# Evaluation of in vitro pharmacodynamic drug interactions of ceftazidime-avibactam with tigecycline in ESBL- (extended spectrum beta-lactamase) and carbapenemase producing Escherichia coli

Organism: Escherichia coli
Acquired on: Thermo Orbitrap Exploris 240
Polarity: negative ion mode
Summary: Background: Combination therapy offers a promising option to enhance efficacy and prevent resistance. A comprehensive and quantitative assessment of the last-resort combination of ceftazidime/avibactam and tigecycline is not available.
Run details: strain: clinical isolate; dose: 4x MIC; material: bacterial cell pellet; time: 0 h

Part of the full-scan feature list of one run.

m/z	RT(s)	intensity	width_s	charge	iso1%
809.523	544	1.8e5	5	-	-
387.005	544	1.4e5	6	-	-
738.999	545	2.4e5	13	-	-
115.040	545	7.9e4	17	-	-
225.995	545	1.4e5	7	-	-
552.990	545	1.0e5	6	-	-
621.024	545	7.8e4	5	-	-
119.073	546	1.4e5	7	-	-
554.007	546	1.3e5	11	-	-
415.307	546	7.5e4	10	-	-
171.028	546	7.0e4	11	-	-
61.018	547	2.0e6	5	-	-
523.001	547	1.4e5	20	-	-
263.013	547	1.1e5	17	-	-
826.019	547	1.1e5	4	-	-
75.009	547	1.0e5	14	-	-
127.997	547	6.8e4	8	-	-
860.091	547	8.1e4	6	-	-
119.035	547	7.4e4	6	-	-
532.080	548	7.6e5	9	1	13
614.082	548	4.2e5	9	-	-
205.071	548	1.5e5	7	-	-
367.071	548	1.2e5	5	-	-
285.067	548	8.7e4	6	-	-
306.982	548	8.6e4	4	-	-
595.129	548	7.7e4	4	-	-
61.988	548	1.5e6	13	-	-
450.077	548	1.3e6	9	1	10
73.030	548	3.6e5	23	-	-
696.086	548	2.8e5	9	1	24
282.252	548	1.3e5	175	-	-
388.985	548	9.3e4	20	-	-
545.015	548	6.7e4	12	-	-
267.118	549	1.2e6	7	-	-
203.064	549	3.4e5	10	-	-
190.052	549	2.6e5	16	-	-
266.115	549	1.7e5	6	-	-
200.054	549	1.7e5	11	-	-
118.051	549	1.5e5	14	-	-
254.221	549	9.9e4	177	-	-
431.125	549	8.9e4	7	-	-
449.074	549	8.7e4	8	-	-
386.920	549	6.3e4	6	-	-
207.042	550	1.6e6	11	-	-
368.074	550	1.2e6	9	1	9
286.071	550	1.0e6	10	-	-
76.032	550	3.1e5	7	-	-
778.088	550	1.4e5	11	-	-
180.023	550	1.4e5	14	-	-
354.059	550	1.3e5	12	-	-
615.086	550	8.8e4	11	-	-
513.127	550	7.5e4	6	-	-
206.072	550	7.1e4	6	-	-
121.061	550	2.7e5	11	-	-
436.061	550	1.4e5	12	-	-
60.018	550	1.3e5	6	-	-
518.064	550	1.1e5	15	-	-
141.041	551	4.3e5	5	-	-
206.039	551	1.1e5	9	-	-
234.976	551	1.0e5	105	-	-
263.105	551	8.9e4	7	-	-
141.040	552	4.7e5	6	-	-
299.006	553	1.7e5	42	-	-
600.067	553	7.7e4	10	-	-
267.072	553	9.0e4	14	-	-
61.988	554	1.5e6	6	-	-
141.014	554	6.7e5	12	-	-
266.074	554	1.3e5	11	-	-
140.994	555	4.0e5	9	-	-
221.155	555	1.2e5	16	-	-
258.182	556	2.1e5	7	-	-
375.179	556	1.2e5	20	-	-
688.492	556	1.0e5	9	1	46
179.038	557	4.6e5	34	-	-
85.030	557	3.3e5	4	1	6
352.214	557	2.1e5	24	-	-
235.122	557	1.0e5	19	-	-
294.179	557	9.6e4	16	-	-
61.988	557	2.1e6	5	-	-
119.017	557	6.2e5	33	-	-
140.995	557	3.3e5	4	-	-
141.041	557	2.8e5	4	-	-
167.033	557	7.9e4	11	-	-
361.055	557	6.6e4	9	-	-
282.102	557	6.2e4	6	-	-
156.991	558	7.7e5	17	-	-
141.021	558	5.8e5	9	-	-
367.089	558	1.9e5	9	-	-
111.020	558	1.3e5	17	-	-
112.986	558	1.3e5	125	-	-
307.068	558	3.2e5	8	-	-
85.030	558	3.1e5	3	1	6
448.150	558	8.2e4	11	-	-
453.126	558	6.9e4	8	-	-
116.973	559	3.7e5	7	-	-
222.030	559	2.5e5	13	-	-
493.085	559	8.4e4	10	1	36
324.044	559	6.6e4	3	-	-
253.145	560	9.3e4	15	-	-
303.034	560	1.5e5	12	-	-
61.988	563	2.0e6	4	-	-
323.045	563	2.9e5	12	-	-
140.994	563	2.7e5	4	-	-
425.059	563	8.3e4	11	-	-
60.017	564	1.0e5	6	-	-
146.966	565	1.1e6	5	-	-
143.992	566	6.5e5	7	-	-
85.030	566	1.5e5	6	-	-
134.047	568	1.1e5	54	-	-
251.059	569	7.6e4	25	-	-
61.018	570	2.1e6	4	-	-
83.025	570	4.7e5	18	-	-
73.030	570	3.6e5	8	-	-
141.013	570	3.0e5	5	-	-
129.976	570	1.7e5	16	-	-
136.863	571	6.1e4	6	-	-
169.056	572	7.1e4	11	-	-
156.991	573	9.8e5	36	-	-
116.973	573	3.0e5	6	-	-
92.928	573	6.1e4	3	-	-
83.025	574	4.8e5	7	-	-
73.030	574	3.6e5	6	-	-
141.040	574	1.7e5	6	-	-
61.018	575	2.1e6	5	-	-
60.018	575	9.0e4	4	-	-
140.994	575	1.5e5	3	-	-
141.039	575	1.3e5	3	-	-
61.018	577	2.1e6	5	-	-
217.003	577	5.4e5	143	-	-
137.105	577	1.9e5	286	-	-
73.030	577	3.6e5	16	-	-
141.041	577	1.3e5	5	-	-
158.989	579	6.6e4	104	-	-
140.993	580	1.2e5	3	-	-
91.030	584	6.7e4	42	-	-
168.003	584	6.3e4	28	-	-
89.024	585	3.3e5	3	-	-
77.029	585	1.0e6	3	-	-
83.025	585	5.1e5	8	1	4
125.901	585	6.8e4	112	-	-
172.958	586	2.5e5	112	-	-
89.024	587	3.6e5	3	-	-
61.018	587	1.9e6	5	-	-
83.025	587	5.2e5	8	1	4
159.032	587	3.7e5	7	-	-
162.006	587	1.9e5	6	-	-
405.042	587	6.2e4	7	-	-
77.029	588	1.8e6	4	-	-
179.038	588	1.3e5	14	-	-
323.038	588	7.3e4	7	-	-
74.025	588	2.6e5	8	-	-
320.048	588	1.1e5	20	-	-
140.995	588	6.2e4	9	-	-
119.947	590	2.4e5	36	-	-
121.944	590	8.4e4	35	-	-
145.062	590	6.6e5	3	-	-
89.025	590	3.5e5	14	-	-
293.029	590	9.9e4	18	-	-
232.925	592	9.2e4	98	-	-
148.970	592	6.3e4	38	-	-
60.020	592	8.6e4	8	-	-
230.040	593	6.2e5	7	1	5
388.074	593	9.2e4	16	-	-
309.068	593	7.3e4	8	-	-
145.062	593	1.1e6	6	1	5
227.065	593	3.5e5	7	1	10
61.018	594	2.0e6	3	-	-
179.056	594	1.7e5	16	1	9
142.020	595	6.4e5	5	-	-
61.018	596	2.0e6	3	-	-
83.025	597	4.2e5	5	-	-
61.018	597	2.1e6	8	-	-
155.002	597	3.1e5	57	-	-
134.865	598	1.7e5	35	-	-
180.924	599	1.0e5	55	-	-
73.030	600	3.3e5	4	-	-
130.992	600	1.6e5	6	-	-
83.025	601	4.0e5	6	-	-
125.043	601	3.4e5	7	-	-
203.023	602	6.6e4	99	-	-
132.868	603	3.0e5	16	-	-
89.025	603	3.5e5	9	-	-
235.974	603	1.2e5	139	-	-
61.020	603	6.3e4	5	-	-
141.040	604	6.8e4	5	-	-
155.002	606	3.1e5	11	-	-
108.043	607	1.7e6	3	-	-
134.865	607	1.6e5	38	-	-
250.982	607	1.3e5	90	-	-
278.001	607	8.4e4	33	-	-
61.018	607	2.0e6	8	-	-
141.014	607	9.4e4	8	-	-
77.029	609	4.9e5	3	-	-
251.077	609	2.4e5	5	1	11
61.018	609	2.1e6	3	-	-
160.083	609	1.8e6	21	-	-
245.060	609	4.0e5	16	-	-
282.008	609	9.4e4	6	-	-
104.035	609	7.8e4	7	-	-
239.074	610	8.8e5	6	-	-
190.046	610	7.8e5	4	1	2
77.029	610	5.7e5	4	-	-
166.001	610	1.8e5	9	-	-
107.039	610	1.1e5	7	-	-
154.062	610	8.8e4	16	1	11
354.052	610	7.0e4	11	-	-
61.018	610	2.1e6	3	-	-
291.114	610	1.6e5	8	-	-
272.049	610	9.0e4	9	-	-
179.038	612	1.3e5	21	-	-
77.029	613	4.2e5	7	-	-
86.000	613	8.0e4	139	-	-
61.018	614	2.1e6	7	-	-
259.130	615	1.4e5	6	1	13
108.043	615	2.1e6	3	-	-
321.050	618	1.9e5	9	1	11
73.030	619	3.8e5	8	-	-
242.086	619	8.7e4	65	-	-
61.018	619	2.0e6	6	-	-
377.092	620	1.2e5	65	-	-
155.002	620	3.4e5	13	-	-
401.131	624	7.5e4	6	1	18
142.020	624	4.1e5	13	-	-
91.030	624	7.5e4	28	-	-
91.030	626	6.2e4	3	-	-
237.062	627	1.4e5	23	-	-
61.018	627	2.0e6	5	-	-
155.002	627	3.7e5	8	-	-
61.018	629	1.9e6	3	-	-
73.030	630	4.0e5	9	-	-
256.131	630	9.5e4	8	1	18
61.018	631	2.0e6	4	-	-
131.035	631	1.8e5	6	1	6
259.130	631	1.5e5	7	1	11
179.038	633	1.4e5	20	-	-
61.018	636	1.9e6	3	-	-
73.030	639	4.0e5	11	-	-
119.017	639	1.8e5	13	-	-
61.018	641	2.0e6	10	-	-
89.024	643	3.4e5	11	-	-
173.082	643	7.2e4	20	-	-
156.991	644	6.1e5	24	-	-
61.018	646	2.0e6	4	-	-
91.030	649	6.9e4	63	-	-
330.061	650	6.2e4	8	-	-
276.023	651	4.4e5	75	-	-
155.002	651	4.2e5	28	-	-
73.030	651	4.0e5	9	-	-
131.035	652	3.1e5	3	-	-
127.001	655	3.7e5	4	-	-
131.035	655	3.3e5	6	-	-
410.564	656	1.2e5	7	2	26
61.018	656	2.0e6	16	-	-
127.002	657	3.1e5	4	-	-
132.868	657	2.7e5	8	-	-
278.019	658	1.7e5	76	-	-
288.120	659	2.8e5	8	1	11
245.114	659	1.2e5	6	1	11
61.018	660	1.9e6	2	-	-
179.038	660	1.4e5	24	-	-
134.866	660	7.9e4	29	-	-
249.055	661	5.3e5	6	1	8
136.863	661	8.2e4	97	-	-
61.018	662	2.0e6	3	-	-
73.030	662	4.0e5	11	-	-
132.868	662	3.1e5	6	-	-
271.037	662	7.6e4	7	-	-
210.932	662	6.1e4	75	-	-
61.989	663	1.3e5	3	-	-
61.018	664	1.9e6	5	-	-
194.906	664	4.8e5	5	-	-
83.025	664	3.4e5	7	-	-
155.002	665	4.5e5	11	-	-
156.991	670	5.8e5	6	-	-
208.935	671	1.5e5	72	-	-
313.931	672	6.2e4	32	-	-
73.030	674	4.3e5	11	-	-
350.041	674	7.0e4	11	-	-
89.024	675	3.6e5	53	-	-
329.062	675	1.2e5	9	-	-
657.124	675	8.5e4	8	-	-
65.015	675	2.2e5	153	-	-
179.038	675	1.7e5	22	-	-
121.030	676	1.4e5	47	-	-
288.066	676	1.3e5	5	-	-
391.055	676	6.1e4	9	-	-
328.059	676	1.1e6	9	-	-
653.139	676	5.5e5	4	1	22
406.002	676	3.9e5	5	1	15
428.059	676	3.7e5	9	1	17
307.075	676	3.4e5	5	-	-
272.089	676	3.3e5	5	1	13
344.033	676	3.2e5	9	-	-
635.142	676	2.6e5	6	1	17
613.160	676	2.3e5	5	1	26
675.121	676	1.8e5	6	1	26
133.014	676	1.6e5	6	-	-
332.147	676	1.0e5	5	-	-
76.520	676	9.0e4	5	-	-
693.118	676	8.3e4	5	1	36
651.116	676	6.4e4	6	1	35
325.991	676	6.2e4	4	-	-
245.114	677	1.4e6	5	1	10
187.025	677	3.0e5	4	-	-
347.053	677	1.4e5	7	-	-
410.062	677	1.1e5	11	1	17
444.033	677	1.0e5	9	1	25
697.103	678	7.8e4	8	-	-
510.062	678	6.6e4	11	-	-
167.878	678	3.0e5	2	-	-
309.109	678	1.2e5	6	-	-
306.002	678	9.8e4	7	-	-
134.047	678	8.9e4	11	-	-
155.002	679	5.0e5	16	-	-
83.025	679	3.4e5	6	-	-
61.020	679	6.5e4	2	-	-
169.875	679	1.7e5	6	-	-
171.874	679	1.6e5	6	-	-
664.118	679	8.2e4	6	1	35
167.878	680	6.3e5	4	-	-
169.877	680	5.7e5	5	-	-
158.912	680	2.3e5	4	-	-
160.912	680	2.2e5	4	-	-
116.929	681	4.6e5	10	-	-
208.935	681	1.4e5	8	-	-
235.954	681	9.0e4	8	-	-
125.901	681	6.8e4	39	-	-
146.966	682	1.3e6	6	-	-
272.883	682	1.5e5	7	-	-
313.931	682	6.5e4	6	-	-
156.991	683	5.1e5	16	-	-
146.046	683	2.5e5	2	-	-
245.060	683	1.1e5	6	-	-
236.040	685	9.0e4	4	-	-
134.895	686	1.8e6	7	-	-
73.030	686	4.2e5	2	-	-
231.024	686	2.8e5	5	-	-
744.105	686	1.2e5	6	1	27
176.844	686	8.3e4	52	-	-
178.843	686	8.0e4	24	-	-
250.031	686	6.3e4	13	-	-
146.042	686	9.5e4	2	-	-
128.035	687	6.1e5	3	-	-
73.568	687	1.1e5	5	-	-
662.603	687	1.0e5	4	-	-
540.054	688	1.5e6	7	1	17
406.002	688	7.0e4	9	-	-
146.070	688	1.3e5	2	-	-
831.137	688	1.2e5	6	1	35
814.171	688	6.2e4	6	-	-
146.042	689	2.9e5	2	-	-
809.155	689	2.1e5	5	1	32
237.062	689	6.6e4	9	-	-
183.971	690	1.6e6	7	1	4
403.556	690	1.5e6	7	2	29
102.056	690	1.1e6	6	1	4
250.988	690	5.1e5	7	-	-
201.981	690	3.1e5	7	-	-
246.971	690	1.8e5	7	1	19
184.971	690	1.6e5	7	-	-
306.040	690	1.3e5	6	-	-
205.995	690	1.1e5	7	-	-
169.974	690	8.3e4	6	-	-
78.959	690	8.2e4	5	-	-
380.036	690	7.7e4	6	-	-
128.035	691	1.5e6	5	1	7
245.971	691	1.5e6	7	1	5
315.081	691	1.4e6	5	1	10
150.059	691	8.6e5	4	-	-
133.052	691	8.5e5	4	-	-
168.028	691	5.2e5	7	1	7
187.984	691	5.0e5	7	-	-
106.070	691	4.8e5	5	-	-
337.063	691	4.3e5	6	-	-
158.939	691	3.8e5	83	-	-
133.014	691	3.6e5	16	-	-
331.055	691	3.5e5	5	1	11
191.020	691	3.5e5	10	1	8
342.080	691	2.4e5	6	-	-
353.037	691	2.2e5	6	-	-
336.072	691	2.2e5	6	-	-
228.049	691	1.9e5	8	-	-
227.961	691	1.8e5	7	-	-
358.054	691	1.3e5	6	-	-
359.045	691	1.3e5	6	-	-
808.118	691	9.7e4	6	1	31
375.019	691	9.4e4	7	1	29
181.976	691	9.2e4	7	-	-
133.992	691	8.7e4	17	-	-
217.083	691	7.7e4	5	-	-
205.035	691	7.4e4	13	-	-
243.977	691	7.2e4	8	-	-
251.988	691	7.2e4	6	-	-
527.089	691	6.2e4	5	-	-
320.098	691	9.1e5	5	-	-
165.960	691	2.4e5	7	-	-
100.934	691	2.0e5	9	-	-
173.045	691	1.8e5	8	-	-
152.060	691	1.6e5	5	-	-
325.115	691	1.5e5	6	-	-
